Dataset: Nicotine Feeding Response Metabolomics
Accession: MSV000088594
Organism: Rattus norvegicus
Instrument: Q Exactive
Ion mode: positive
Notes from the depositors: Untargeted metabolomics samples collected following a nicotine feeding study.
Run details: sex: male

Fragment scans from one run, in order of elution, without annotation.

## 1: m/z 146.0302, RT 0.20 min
146.0305 4
128.1440 4
128.0195 9
123.9647 11
122.0196 11
121.9667 6
118.9677 3
118.0656 4
118.0352 4
101.1156 7
100.1122 100
88.9528 4
84.9600 5
72.0813 4
58.0657 4

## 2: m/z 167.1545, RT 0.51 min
167.1545 26
146.0300 3
143.9972 10
128.0195 3
125.9866 6
120.9811 15
109.0650 3
102.9704 25
84.9599 100

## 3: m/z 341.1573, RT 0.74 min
288.8606 10
186.9124 5
164.9300 27
164.0295 4
162.0140 3
148.9616 6
132.9878 6
113.0542 5
112.8958 7
112.0508 100
98.9189 4
97.0286 4
96.9221 10
80.9480 13

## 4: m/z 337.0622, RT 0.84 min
337.0623 100
317.0562 13
289.0612 4
279.0565 16
261.0461 3
247.0668 5
233.0510 5
221.0874 5
217.0564 5
205.0276 2
204.0247 26
203.0772 11
178.0090 4
175.0456 5
146.0191 4
138.0530 7
132.0035 13
62.9822 3

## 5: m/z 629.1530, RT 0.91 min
338.0660 12
337.0623 100
315.0801 15
293.0984 8
204.0247 4
160.0607 9

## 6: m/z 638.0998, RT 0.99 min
294.1017 7
293.0982 60
247.0931 4
161.0639 7
160.0606 100
132.0659 33

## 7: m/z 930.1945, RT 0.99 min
294.1018 10
293.0981 100
161.0638 5
160.0606 91
132.0660 20

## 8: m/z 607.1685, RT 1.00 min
317.0661 4
316.0864 10
316.0672 11
315.0809 100
315.0668 28
293.0979 7
182.0430 4
160.0607 15
132.0662 3

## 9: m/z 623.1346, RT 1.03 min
349.0559 9
332.0477 10
331.0450 100
305.0658 19
288.0585 4
287.0552 47
269.0446 11
261.0763 5
243.0654 18
225.0548 13
199.0760 4

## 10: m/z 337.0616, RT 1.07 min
337.0627 100
318.0598 5
317.0562 38
289.0613 12
279.0568 18
247.0667 6
233.0513 5
231.0563 4
221.0877 5
217.0561 4
215.0874 4
204.0248 23
203.0771 12
178.0094 3
175.0459 8
146.0194 3
138.0529 7
132.0035 11

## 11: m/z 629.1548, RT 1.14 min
338.0660 12
337.0624 100
315.0804 20
293.0984 19
204.0246 6
160.0607 19
132.0660 6

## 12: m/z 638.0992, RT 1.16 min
294.1017 6
293.0982 64
161.0640 8
160.0607 100
132.0659 32
